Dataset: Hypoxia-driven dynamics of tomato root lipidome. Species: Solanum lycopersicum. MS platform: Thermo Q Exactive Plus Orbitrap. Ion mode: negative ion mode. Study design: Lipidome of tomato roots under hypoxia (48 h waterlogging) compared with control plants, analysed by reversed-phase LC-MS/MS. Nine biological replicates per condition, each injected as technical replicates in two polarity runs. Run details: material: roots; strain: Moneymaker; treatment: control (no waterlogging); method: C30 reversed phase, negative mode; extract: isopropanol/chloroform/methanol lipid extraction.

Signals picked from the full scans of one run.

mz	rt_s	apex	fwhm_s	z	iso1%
112.9730	2090	5.6e4	4	-	-
112.9974	2093	6.8e4	11	-	-
112.9804	2095	2.5e5	35	-	-
113.0218	2097	9.7e4	8	-	-
114.9884	2100	1.8e5	247	-	-
113.0230	2106	2.5e5	20	-	-
188.8870	2106	8.3e4	45	-	-
112.9802	2112	2.7e5	37	-	-
112.9456	2112	2.4e5	11	-	-
112.9808	2112	2.4e5	22	-	-
150.8884	2115	5.9e4	35	-	-
114.9884	2121	1.7e5	169	-	-
156.8937	2121	9.6e4	92	-	-
113.0226	2122	2.5e5	5	-	-
112.9444	2122	2.0e5	8	-	-
158.8920	2122	5.6e4	12	-	-
112.9801	2125	2.4e5	16	-	-
113.0232	2128	2.5e5	8	-	-
112.9444	2131	1.5e5	5	-	-
113.0236	2134	2.2e5	11	-	-
158.8919	2134	5.6e4	12	-	-
112.9801	2137	2.5e5	15	-	-
112.9454	2137	2.3e5	9	-	-
134.8933	2142	4.1e5	27	-	-
112.9808	2142	2.5e5	7	-	-
112.9457	2142	2.1e5	9	-	-
112.9448	2147	2.2e5	15	-	-
112.9800	2148	2.6e5	10	-	-
113.0225	2149	2.5e5	7	-	-
103.0385	2149	1.8e5	22	-	-
158.8920	2152	6.2e4	21	-	-
112.9894	2157	1.0e5	481	-	-
112.9906	2158	6.8e4	41	-	-
113.0219	2162	1.4e5	6	-	-
117.9349	2163	3.4e5	25	-	-
138.0184	2164	1.7e5	153	-	-
112.9803	2166	2.6e5	25	-	-
112.9459	2166	2.2e5	20	-	-
215.0092	2167	7.4e4	738	-	-
112.9448	2171	2.0e5	11	-	-
134.8935	2173	3.4e5	7	-	-
112.9804	2175	2.7e5	23	-	-
113.0225	2175	2.4e5	11	-	-
112.9465	2177	1.4e5	7	-	-
112.9802	2181	2.3e5	21	-	-
158.8920	2182	5.5e4	16	-	-
113.0237	2184	2.3e5	6	-	-
113.0227	2186	2.7e5	5	-	-
112.9444	2186	2.1e5	19	-	-
134.8933	2186	4.0e5	20	-	-
117.9272	2186	3.0e5	139	-	-
158.8920	2186	6.1e4	28	-	-
112.9805	2188	2.4e5	21	-	-
134.8936	2193	3.0e5	5	-	-
112.9803	2195	2.6e5	12	-	-
103.0386	2195	1.7e5	58	-	-
112.9454	2199	2.3e5	16	-	-
113.0215	2199	6.8e4	6	-	-
112.9804	2201	2.4e5	11	-	-
112.9461	2207	2.0e5	8	-	-
113.0242	2207	1.2e5	5	-	-
117.9349	2209	3.2e5	35	-	-
113.0227	2211	2.6e5	10	-	-
103.0385	2213	1.7e5	11	-	-
158.8919	2215	7.2e4	5	-	-
145.0494	2216	2.5e5	239	-	-
113.0231	2224	2.6e5	15	-	-
112.9801	2224	2.5e5	31	-	-
117.9349	2231	3.2e5	27	-	-
112.9807	2231	2.4e5	31	-	-
103.0385	2231	1.8e5	72	-	-
112.9805	2231	1.7e5	5	-	-
112.9458	2232	2.4e5	14	-	-
112.9800	2236	2.6e5	6	-	-
113.0239	2236	1.9e5	9	-	-
194.0814	2238	1.8e5	820	-	-
112.9446	2241	2.2e5	12	-	-
158.9898	2245	9.2e4	15	-	-
112.9802	2246	2.7e5	14	-	-
119.1064	2246	9.9e4	660	-	-
112.9458	2251	2.3e5	7	-	-
113.0222	2253	2.2e5	4	-	-
112.9448	2254	2.0e5	4	-	-
113.0229	2257	2.9e5	26	-	-
158.9898	2259	9.6e4	57	-	-
112.9458	2261	2.1e5	9	-	-
112.9802	2262	2.9e5	26	-	-
112.9463	2264	1.8e5	4	-	-
134.8936	2264	3.3e5	7	-	-
520.9097	2267	1.9e5	219	-	-
129.0180	2267	1.2e5	1072	-	-
112.9805	2272	2.5e5	27	-	-
112.9804	2276	2.6e5	10	-	-
112.9467	2279	6.6e4	4	-	-
112.9907	2279	5.6e4	38	-	-
113.0239	2280	1.5e5	3	-	-
113.0230	2283	2.6e5	18	-	-
112.9803	2285	2.2e5	12	-	-
112.9454	2285	2.4e5	27	-	-
112.9800	2289	2.3e5	9	-	-
134.8936	2292	3.1e5	5	-	-
112.9461	2292	1.9e5	3	-	-
112.9883	2293	2.7e5	684	-	-
113.0226	2293	2.6e5	12	-	-
103.0385	2293	1.5e5	8	-	-
112.9807	2299	2.1e5	6	-	-
112.9804	2300	2.4e5	21	-	-
112.9450	2300	2.3e5	14	-	-
100.9446	2301	1.3e5	116	-	-
225.0610	2301	5.9e4	738	-	-
156.8937	2302	1.7e5	13	-	-
201.9400	2302	1.5e5	73	-	-
235.9256	2302	1.5e5	257	-	-
161.8928	2302	1.0e5	16	-	-
206.9418	2302	7.9e4	69	-	-
137.0344	2302	7.2e4	575	-	-
249.9778	2302	7.0e4	429	-	-
113.9248	2304	3.9e5	6	-	-
238.9318	2304	3.5e5	10	-	-
235.9305	2304	3.0e5	7	-	-
232.9295	2304	2.9e5	10	-	-
162.8923	2304	2.4e5	16	-	-
145.0494	2304	2.3e5	52	-	-
204.9396	2304	2.3e5	26	-	-
188.8869	2304	1.9e5	24	-	-
159.8927	2304	1.7e5	30	-	-
160.8915	2304	1.5e5	45	-	-
452.9227	2304	1.4e5	6	-	-
202.9389	2304	1.4e5	67	-	-
198.9409	2304	1.2e5	175	-	-
203.9402	2304	9.5e4	9	-	-
200.9394	2304	8.5e4	10	-	-
158.8920	2304	8.1e4	104	-	-
164.8943	2304	7.7e4	121	-	-
128.9582	2305	4.4e5	8	-	-
260.9161	2305	3.4e5	6	-	-
261.9140	2305	2.6e5	8	-	-
112.9458	2305	2.1e5	10	-	-
114.9884	2305	1.9e5	31	-	-
328.9035	2305	1.8e5	6	-	-
264.9342	2305	1.4e5	4	-	-
329.9013	2305	1.3e5	6	-	-
262.9116	2305	1.2e5	4	-	-
134.9203	2305	1.0e5	6	-	-
157.0107	2305	7.8e4	8	-	-
127.0362	2305	7.0e4	7	-	-
196.9461	2305	6.7e4	4	-	-
117.9176	2307	3.3e5	8	-	-
113.0232	2307	1.6e5	16	-	-
226.9622	2307	9.2e4	12	-	-
125.9274	2307	8.8e4	6	-	-
235.0846	2307	8.5e4	17	1	17
343.9946	2307	8.3e4	10	-	-
129.9744	2307	6.7e4	24	-	-
176.9123	2308	1.3e5	19	-	-
116.9676	2308	8.1e4	15	-	-
116.9319	2308	7.3e4	6	-	-
100.9244	2310	4.6e5	13	-	-
312.8361	2310	4.2e5	7	1	31
224.8797	2310	4.0e5	22	-	-
131.9143	2310	3.8e5	23	-	-
118.9254	2310	3.5e5	23	-	-
130.9276	2310	3.0e5	21	-	-
184.8888	2310	1.7e5	24	-	-
134.9205	2310	1.6e5	11	-	-
280.8981	2310	1.5e5	8	-	-
156.8937	2310	1.3e5	14	-	-
161.9174	2310	1.3e5	20	1	19
118.9350	2310	1.2e5	25	-	-
326.8881	2310	1.2e5	6	-	-
328.8309	2310	1.1e5	7	-	-
115.8783	2310	1.0e5	17	-	-
328.8100	2310	1.0e5	6	-	-
116.9310	2310	1.0e5	9	-	-
116.9236	2310	9.4e4	17	-	-
116.8858	2310	8.5e4	12	-	-
144.9160	2310	8.3e4	14	-	-
158.9228	2310	7.0e4	12	-	-
243.9057	2310	6.0e4	10	-	-
310.8417	2310	5.9e4	6	-	-
101.9322	2311	5.0e5	36	1	8
333.8557	2311	4.7e5	11	-	-
117.9176	2311	4.6e5	10	-	-
334.8545	2311	4.1e5	13	-	-
221.8782	2311	4.1e5	22	-	-
218.8773	2311	3.8e5	22	-	-
330.8567	2311	3.7e5	13	1	10
256.9061	2311	3.5e5	20	-	-
228.9053	2311	3.4e5	14	-	-
160.9726	2311	3.2e5	19	-	-
159.9777	2311	3.1e5	22	-	-
242.9055	2311	2.8e5	9	-	-
190.8875	2311	2.7e5	24	-	-
187.8879	2311	2.0e5	21	-	-
260.8988	2311	1.9e5	20	-	-
275.8953	2311	1.5e5	13	-	-
101.9226	2311	1.5e5	16	-	-
198.8636	2311	1.4e5	23	-	-
102.9304	2311	1.2e5	12	-	-
189.8881	2311	1.2e5	26	-	-
192.8895	2311	1.1e5	22	-	-
115.9604	2311	1.0e5	10	-	-
115.9150	2311	9.9e4	15	-	-
272.9011	2311	9.6e4	6	-	-
186.8871	2311	9.3e4	33	-	-
245.8239	2311	5.7e4	8	-	-
335.8558	2313	2.6e5	13	-	-
115.9593	2314	9.2e4	14	-	-
144.9780	2314	7.6e4	16	-	-
116.9314	2315	8.2e4	29	-	-
246.8235	2315	6.9e4	11	-	-
335.9120	2316	3.9e5	20	-	-
363.9433	2316	1.1e5	29	-	-
144.8649	2317	8.9e4	16	-	-
150.8883	2317	7.2e4	18	-	-
115.9227	2318	9.7e4	38	-	-
144.9269	2318	6.5e4	14	-	-
307.8806	2318	5.6e4	21	-	-
200.8510	2319	1.7e5	21	-	-
228.8532	2319	1.6e5	20	-	-
144.9162	2319	9.5e4	24	-	-
101.9399	2319	7.8e4	18	-	-
417.8756	2320	3.3e5	17	1	39
201.8582	2320	2.9e5	21	-	-
216.8531	2320	2.6e5	21	-	-
351.9068	2320	1.4e5	15	-	-
336.9121	2320	8.9e4	19	-	-
260.8435	2320	7.3e4	16	-	-
245.8484	2320	6.2e4	27	-	-
197.8557	2321	7.7e4	20	-	-
202.8565	2321	7.2e4	18	-	-
217.8533	2321	6.0e4	29	-	-
379.9381	2321	5.7e4	16	-	-
117.9236	2322	1.2e5	71	-	-
115.9154	2322	1.0e5	19	-	-
115.8793	2323	9.4e4	11	-	-
144.8667	2323	7.1e4	10	-	-
116.8863	2323	5.8e4	22	-	-
128.9272	2323	5.7e4	72	-	-
115.9598	2325	9.1e4	12	-	-
144.9788	2325	8.1e4	12	-	-
135.8935	2325	6.5e4	36	-	-
115.9153	2326	9.6e4	11	-	-
193.9304	2327	8.1e4	30	-	-
117.9176	2330	3.3e5	2	-	-
148.9378	2331	9.1e4	36	-	-
144.9169	2331	8.4e4	11	-	-
144.9164	2331	8.2e4	10	-	-
117.9176	2332	3.5e5	6	-	-
131.9143	2332	2.4e5	15	-	-
115.8783	2333	7.7e4	6	-	-
115.9604	2337	6.3e4	2	-	-
144.9796	2337	6.2e4	2	-	-
117.9176	2338	3.6e5	4	-	-
101.9399	2338	1.0e5	15	-	-
115.9158	2338	8.8e4	10	-	-
100.9244	2338	2.9e5	11	-	-
147.9199	2338	1.7e5	80	-	-
113.0229	2340	6.6e4	4	-	-
144.9781	2340	6.4e4	8	-	-
115.9149	2341	8.7e4	10	-	-
117.9176	2342	2.8e5	2	-	-
144.9166	2343	8.6e4	18	-	-
117.9349	2343	4.3e5	5	-	-
144.8663	2343	6.9e4	7	-	-
100.9244	2344	2.4e5	10	-	-
193.9304	2345	7.1e4	8	-	-
144.9275	2345	6.7e4	8	-	-
117.9176	2346	3.2e5	6	-	-
144.9797	2346	6.1e4	6	-	-
116.9236	2346	5.5e4	6	-	-
115.9158	2346	7.9e4	6	-	-
115.9149	2347	8.7e4	11	-	-
144.9163	2347	8.2e4	12	-	-
118.9313	2347	5.9e4	11	-	-
148.9377	2348	7.1e4	5	-	-
117.9349	2349	4.8e5	8	-	-
117.9176	2353	3.5e5	5	-	-
115.8794	2353	7.9e4	4	-	-
100.9244	2354	2.3e5	2	-	-
115.9152	2355	8.1e4	13	-	-
117.9176	2357	3.6e5	3	-	-
113.0230	2357	8.0e4	8	-	-
115.9595	2357	7.6e4	4	-	-
144.9784	2357	7.0e4	4	-	-
113.9248	2360	4.8e5	3	-	-
115.8783	2361	7.5e4	11	-	-
144.8649	2361	6.3e4	9	-	-
193.9304	2362	8.0e4	12	-	-
131.9143	2362	2.4e5	8	-	-
144.9281	2362	7.7e4	10	-	-
115.9594	2363	7.3e4	10	-	-
113.0229	2363	7.2e4	3	-	-
117.9176	2366	3.3e5	10	-	-
101.9399	2366	1.3e5	65	-	-
134.9205	2366	1.1e5	36	-	-
115.9151	2366	8.8e4	10	1	14
118.9313	2366	5.8e4	35	-	-
175.9584	2366	5.6e4	38	-	-
115.9158	2366	6.9e4	7	-	-
101.9322	2368	2.7e5	8	-	-
131.9143	2368	2.1e5	6	-	-
115.8779	2368	6.1e4	3	-	-
144.9164	2369	8.3e4	10	-	-
148.9378	2370	8.5e4	54	-	-
115.9156	2370	8.2e4	16	-	-
173.0809	2371	3.0e5	2	1	6
145.0494	2371	2.8e5	103	1	8
159.0651	2371	1.7e5	5	-	-
113.9875	2371	1.6e5	24	-	-
293.1758	2371	5.9e4	3	1	18
201.1124	2371	5.5e4	2	-	-
100.9244	2372	2.7e5	12	-	-
101.9322	2372	2.7e5	3	-	-
117.9349	2373	4.6e5	8	-	-
115.9603	2373	7.4e4	6	-	-
113.0230	2373	7.8e4	5	-	-
101.9322	2375	2.6e5	7	-	-
115.9592	2375	6.9e4	5	-	-
193.9304	2377	7.2e4	12	-	-
115.8789	2379	7.6e4	19	-	-
113.0229	2381	7.4e4	3	-	-
144.9161	2382	7.1e4	17	-	-
100.9244	2382	2.3e5	2	-	-
131.9143	2382	2.1e5	9	-	-
144.8653	2382	6.7e4	8	-	-
113.9248	2383	4.5e5	3	-	-
115.9603	2383	7.2e4	8	-	-
113.0228	2384	7.6e4	6	-	-
144.8663	2385	5.9e4	3	-	-
115.9153	2385	6.7e4	6	-	-
115.9152	2387	7.6e4	5	-	-
115.8783	2387	7.5e4	7	-	-
193.9304	2387	7.4e4	27	-	-
117.9176	2388	3.2e5	9	-	-
114.9326	2388	3.1e5	83	-	-
134.9204	2388	1.2e5	5	-	-
115.9604	2389	6.1e4	9	-	-
115.8793	2390	7.9e4	6	-	-
131.9143	2390	2.0e5	3	1	16
144.8651	2390	6.6e4	7	-	-
144.9161	2392	7.8e4	10	-	-
115.9151	2392	7.5e4	9	-	-
117.9176	2393	3.4e5	2	-	-
101.9322	2393	2.8e5	14	-	-
131.9143	2393	2.5e5	9	-	-
113.0229	2396	7.0e4	10	-	-
144.9779	2396	6.9e4	9	-	-
117.9349	2397	4.1e5	1	-	-
117.9176	2397	2.8e5	6	-	-
118.9313	2397	6.0e4	17	-	-
115.9152	2398	7.5e4	11	-	-
144.9165	2398	7.2e4	11	-	-
100.9244	2398	2.2e5	5	-	-
117.9349	2398	3.8e5	2	-	-
144.8654	2400	7.4e4	23	-	-
115.9591	2402	8.1e4	9	-	-
115.9154	2402	7.8e4	11	-	-
113.0230	2402	7.3e4	5	-	-
117.9349	2404	4.7e5	7	-	-
117.9176	2404	3.2e5	6	-	-
101.9322	2404	2.9e5	13	-	-
144.9166	2404	7.6e4	10	-	-
134.9205	2406	1.1e5	21	-	-
117.9237	2406	1.1e5	42	-	-
148.9378	2406	8.2e4	46	-	-
100.9244	2407	2.8e5	9	-	-
115.9153	2407	7.7e4	11	-	-
117.9348	2408	4.4e5	3	-	-
144.9164	2409	7.4e4	10	-	-
115.8787	2410	7.8e4	15	-	-
117.9176	2410	3.0e5	5	-	-
117.9349	2411	4.7e5	3	-	-
115.9151	2411	8.2e4	12	-	-
113.9874	2412	1.3e5	24	-	-
101.9399	2413	1.4e5	11	-	-
100.9244	2413	2.2e5	2	-	-
144.9164	2414	7.3e4	15	-	-
115.9596	2414	7.2e4	10	-	-
144.9792	2414	7.0e4	5	-	-
117.9349	2415	4.6e5	4	-	-
101.9322	2415	3.0e5	17	-	-
117.9176	2415	3.1e5	4	-	-
130.9276	2415	2.1e5	11	-	-
134.9204	2415	1.0e5	4	-	-
131.9143	2416	2.3e5	21	-	-
115.8794	2417	6.3e4	2	-	-
145.0493	2419	1.5e5	2	-	-
115.9153	2419	6.5e4	8	-	-
193.9304	2422	7.7e4	10	-	-
144.9166	2422	7.6e4	19	-	-
144.9789	2422	5.8e4	7	-	-
115.9598	2423	6.2e4	7	1	13
130.9276	2424	1.6e5	2	-	-
115.8778	2424	5.5e4	2	-	-
117.9176	2427	3.5e5	7	-	-
131.9143	2427	2.3e5	6	-	-
130.9276	2427	2.0e5	12	-	-
145.0493	2427	1.9e5	15	-	-
193.9304	2427	7.7e4	22	-	-
